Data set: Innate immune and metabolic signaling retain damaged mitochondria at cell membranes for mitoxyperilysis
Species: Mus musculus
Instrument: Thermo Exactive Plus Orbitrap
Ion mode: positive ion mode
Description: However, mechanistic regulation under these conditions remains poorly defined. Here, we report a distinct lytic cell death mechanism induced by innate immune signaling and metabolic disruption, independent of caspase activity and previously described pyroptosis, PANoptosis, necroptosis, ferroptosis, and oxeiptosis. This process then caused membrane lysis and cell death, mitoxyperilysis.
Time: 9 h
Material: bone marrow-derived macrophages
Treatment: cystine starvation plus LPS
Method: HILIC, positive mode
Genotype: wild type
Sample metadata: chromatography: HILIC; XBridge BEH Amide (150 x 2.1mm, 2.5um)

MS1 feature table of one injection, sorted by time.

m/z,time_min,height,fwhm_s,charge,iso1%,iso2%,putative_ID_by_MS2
411.0938,17.40,1.3e7,11,1,13,-,
329.0908,17.40,1.3e7,11,1,8,-,
832.0620,17.40,9.4e6,11,1,23,6,
307.1090,17.40,9.0e6,11,1,8,-,
575.0996,17.40,8.3e6,11,1,17,-,
657.1021,17.40,8.2e6,11,1,16,-,
493.0972,17.40,6.2e6,11,1,14,-,
482.1423,17.40,3.4e6,9,-,-,-,
646.1473,17.40,3.3e6,9,-,-,-,
837.5376,17.40,3.2e6,11,1,21,-,
739.1048,17.40,3.1e6,11,-,-,-,
755.5354,17.40,3.0e6,11,2,49,-,
285.1273,17.40,2.8e6,9,-,-,-,
163.1326,17.44,7.0e6,13,-,-,-,
184.0941,17.47,1.7e7,9,1,7,-,
164.0291,17.63,1.9e7,23,1,4,-,
328.0343,17.63,1.8e7,23,1,9,1,
574.0430,17.63,7.8e6,20,1,16,4,
492.0406,17.63,6.1e6,23,1,15,-,
410.0373,17.63,4.8e6,20,1,10,-,
656.0456,17.63,4.1e6,23,1,21,-,
246.0317,17.63,2.7e6,23,-,-,-,
738.0482,17.66,3.2e6,20,1,22,6,
406.1306,17.70,6.2e7,11,1,15,2,Gal.beta.1-4GlcNAc; C14H25NO11 [M+Na]+
544.0333,17.74,9.4e6,11,1,14,-,
462.0299,17.74,8.0e6,11,1,13,-,
626.0347,17.74,4.8e6,11,1,15,-,
380.0267,17.74,3.9e6,11,1,13,-,
298.0239,17.78,1.6e7,11,1,9,-,
134.0186,17.78,1.1e7,11,1,3,-,
445.1214,17.78,3.3e6,9,-,-,-,
708.0372,17.78,3.2e6,11,-,-,-,
216.0214,17.78,3.1e6,11,-,-,-,
284.0083,17.81,3.6e7,14,1,6,1,
120.0030,17.81,1.6e7,14,1,2,-,
530.0175,17.81,1.5e7,14,1,14,2,
448.0142,17.81,1.2e7,14,1,10,-,
612.0189,17.81,9.1e6,14,1,14,4,
776.0239,17.81,6.0e6,14,1,18,-,
366.0110,17.81,5.1e6,14,1,9,-,
858.0264,17.81,3.9e6,16,1,23,10,
694.0213,17.85,7.0e6,14,1,18,-,
360.9556,17.96,3.6e6,38,1,8,7,
278.9528,17.96,3.4e6,41,-,-,-,
280.0910,18.04,1.5e8,11,1,9,1,C8H20NO6P [M+Na]+
362.0937,18.04,3.9e7,11,1,11,2,
537.1939,18.04,1.9e7,9,1,17,-,C16H40N2NaO12P2+
526.1002,18.04,1.1e7,11,1,14,-,
608.1028,18.04,6.9e6,11,-,-,-,
302.0728,18.04,5.0e6,11,1,8,-,
619.1952,18.04,4.1e6,9,-,-,-,
104.1068,18.08,3.3e8,11,1,6,-,
258.1092,18.08,1.7e7,9,1,9,-,C8H21NO6P+
444.0968,18.08,1.0e7,11,1,12,-,
690.1039,18.08,4.3e6,11,1,19,-,
198.9739,18.08,2.8e6,11,-,-,-,
191.0399,18.11,3.9e6,16,-,-,-,
164.9297,18.15,5.8e7,16,-,-,-,
142.9478,18.15,1.6e7,16,-,-,-,
246.9323,18.15,1.6e7,16,1,2,-,
350.9169,18.15,1.5e7,18,1,5,-,
268.9144,18.15,1.4e7,16,1,2,2,
678.9271,18.15,1.1e7,16,1,13,3,
328.9349,18.15,1.1e7,16,1,5,-,
555.9655,18.15,1.0e7,27,1,8,-,
492.9412,18.15,7.8e6,18,1,11,-,
514.9652,18.15,7.6e6,20,2,33,-,
760.9295,18.15,7.3e6,18,1,19,-,
637.9679,18.15,6.9e6,34,1,12,-,
186.9116,18.15,6.8e6,18,-,-,-,
574.9437,18.15,5.9e6,16,1,11,-,
432.9200,18.15,5.4e6,22,-,-,-,
678.9694,18.15,5.2e6,18,1,16,-,
842.9320,18.15,4.7e6,18,1,20,4,
124.0867,18.15,3.0e6,13,-,-,-,
597.4690,18.15,2.8e6,24,-,-,-,
556.4673,18.15,2.7e6,24,-,-,-,
596.9259,18.19,9.3e6,18,1,12,3,
596.9679,18.19,8.6e6,34,1,11,-,
514.9235,18.19,6.5e6,16,1,11,-,
410.9379,18.19,4.0e6,16,1,6,-,
719.9706,18.19,3.4e6,20,1,12,-,
760.9725,18.19,3.2e6,16,1,17,-,
150.0135,18.26,1.8e7,16,1,4,-,
314.0188,18.26,1.8e7,16,1,9,-,
560.0273,18.26,6.5e6,18,1,16,-,
478.0249,18.26,5.4e6,18,1,14,-,
396.0216,18.26,4.5e6,16,1,12,-,
642.0297,18.26,3.8e6,18,1,17,-,
724.0323,18.26,2.9e6,16,1,17,-,
164.9203,18.33,2.3e7,11,-,-,-,
328.9255,18.33,9.5e6,11,-,-,-,
260.0263,18.33,5.0e6,9,-,-,-,
238.0444,18.33,3.9e6,11,-,-,-,
142.9383,18.33,3.3e6,9,-,-,-,
424.0319,18.33,3.2e6,11,-,-,-,
246.9228,18.37,1.0e7,11,-,-,-,
410.9284,18.37,6.8e6,11,-,-,-,
585.9716,18.37,5.7e6,11,-,-,-,
492.9318,18.37,5.6e6,11,-,-,-,
656.9359,18.37,4.9e6,9,-,-,-,
574.9341,18.37,4.8e6,11,-,-,-,
738.9387,18.37,4.2e6,11,-,-,-,
820.9413,18.37,4.2e6,9,-,-,-,
626.9723,18.37,4.0e6,11,1,25,-,
544.9708,18.37,3.6e6,11,1,17,-,
667.9741,18.37,3.2e6,11,-,-,-,
220.0663,18.48,4.9e6,14,-,-,-,
384.0716,18.48,3.6e6,14,1,13,-,
408.0278,18.52,3.1e6,11,1,10,-,
203.0522,18.67,7.8e6,9,-,-,-,
225.0339,18.67,5.7e6,9,-,-,-,
365.1040,18.71,3.4e6,14,1,14,-,
254.9820,18.79,8.0e6,287,-,-,-,
187.9983,18.83,8.0e6,289,-,-,-,
433.0032,18.98,1.9e8,232,1,11,2,
351.0002,18.98,1.4e8,287,1,9,2,
597.0091,18.98,1.0e8,206,-,-,-,
802.0147,18.98,5.0e6,61,1,19,-,
599.0140,18.98,3.9e6,206,1,14,-,
268.9975,19.02,5.7e8,287,1,7,1,
186.9950,19.09,1.8e8,289,-,-,-,
535.9836,19.32,7.1e6,30,1,10,-,
142.9479,19.32,2.7e6,69,-,-,-,
371.9770,19.36,9.4e6,27,1,8,2,
164.0080,19.36,5.3e6,30,-,-,-,
207.9718,19.40,2.0e7,30,1,2,-,
185.9900,19.40,1.1e7,30,-,-,-,
289.9743,19.40,1.1e7,30,1,5,-,
453.9802,19.40,8.6e6,27,1,10,3,
617.9850,19.40,6.7e6,27,1,12,3,
699.9875,19.40,5.9e6,30,1,19,5,
781.9900,19.40,4.3e6,25,1,19,-,
124.0867,19.43,4.8e6,9,-,-,-,
568.1831,19.47,1.0e7,14,1,24,5,
635.1390,19.59,2.9e6,9,-,-,-,
105.9954,19.70,4.6e6,292,-,-,-,
104.9921,19.85,1.9e8,292,-,-,-,
206.0549,19.97,7.3e6,51,-,-,-,
474.0452,19.97,4.5e6,46,-,-,-,
771.2604,19.97,4.4e6,12,1,35,11,
392.0420,19.97,3.9e6,46,-,-,-,
556.0476,19.97,3.3e6,44,1,13,-,
310.0391,20.05,6.4e6,48,1,8,-,
228.0366,20.24,6.4e6,48,1,6,-,
184.0731,20.32,5.2e6,51,-,-,-,
770.2762,20.43,2.8e6,12,1,31,-,
730.2346,20.66,3.3e6,12,1,32,11,
226.9873,21.12,1.2e7,60,1,5,1,
292.9586,21.16,1.9e7,60,-,-,-,
374.9614,21.16,9.5e6,55,1,7,-,
456.9645,21.16,8.3e6,55,-,-,-,
567.9880,21.16,2.7e6,53,1,12,-,
538.9680,21.20,8.2e6,51,1,12,3,
620.9694,21.24,6.2e6,55,1,16,4,
702.9718,21.24,5.5e6,55,1,16,4,
784.9743,21.24,3.7e6,53,1,19,-,
128.9533,21.31,2.5e7,60,-,-,-,
156.0766,21.60,6.0e6,44,1,7,-,histidine; C6H9N3O2 [M+H]+
184.0731,21.60,3.1e6,37,1,5,7,
204.1339,21.64,1.4e7,17,1,9,1,
399.1433,22.01,1.9e7,27,1,16,4,S-adenosyl-L-methionine; C15H22N6O5S [M+H]+
260.1961,22.26,1.3e7,10,1,13,-,C12H26N3O3+
246.1806,22.30,4.3e6,10,1,12,-,C11H24N3O3+
161.1282,22.46,2.0e7,12,1,8,-,
144.1017,22.46,1.2e7,12,1,8,-,C7H14NO2+
189.1594,22.50,7.5e6,24,1,10,1,C9H21N2O2+
203.1499,22.50,5.1e6,39,1,9,-,C8H19N4O2+
147.1125,22.54,4.0e7,21,1,0,-,
130.0861,22.54,2.9e7,21,1,7,1,C6H12NO2+
169.0945,22.54,5.3e6,21,1,6,-,
84.0806,22.54,4.5e6,21,1,6,-,
175.1186,22.62,1.7e8,29,1,7,-,Arginine; C6H14N4O2 [M+H]+
130.0972,22.66,1.1e7,29,1,6,-,
127.0976,22.66,6.0e6,26,1,6,-,
197.1005,22.66,3.0e6,26,1,7,-,Arginine; C6H14N4O2 [M+Na]+
70.0651,22.66,2.8e6,24,1,5,-,
157.1697,22.74,3.8e6,46,1,10,-,4-Amino-2;2;6;6-tetramethylpyridine; C9H20N2 [M+H]+
325.1593,22.86,2.0e7,14,1,13,1,
347.1412,22.90,3.1e6,14,1,14,-,C12H24N2NaO8+
487.2122,22.94,5.1e6,12,1,20,3,C18H35N2O13+
271.2623,23.27,3.4e6,10,1,17,-,C17H35O2+
124.0868,23.27,2.7e6,10,-,-,-,
343.1435,26.37,1.1e7,88,1,5,-,
343.6451,26.50,2.9e6,83,-,-,-,
124.0242,29.36,5.5e6,231,1,14,1,
142.0348,29.48,1.0e7,245,1,5,15,
184.0452,29.48,3.0e6,238,1,6,14,
160.0453,29.52,4.3e6,258,1,12,-,
314.3042,38.72,4.1e6,1038,-,-,-,C19H40NO2+
271.2623,41.34,2.9e6,709,1,19,2,C17H35O2+
297.2778,41.34,2.8e6,966,1,21,-,
60.0445,41.71,3.0e7,1050,1,5,-,
74.0963,41.83,5.1e6,160,1,5,-,
85.0759,41.87,3.6e6,20,1,4,-,C4H9N2+
122.0962,42.53,3.0e6,10,1,8,-,
167.1539,43.23,2.7e6,15,1,11,-,C10H19N2+
139.1228,43.27,3.7e6,40,1,8,-,
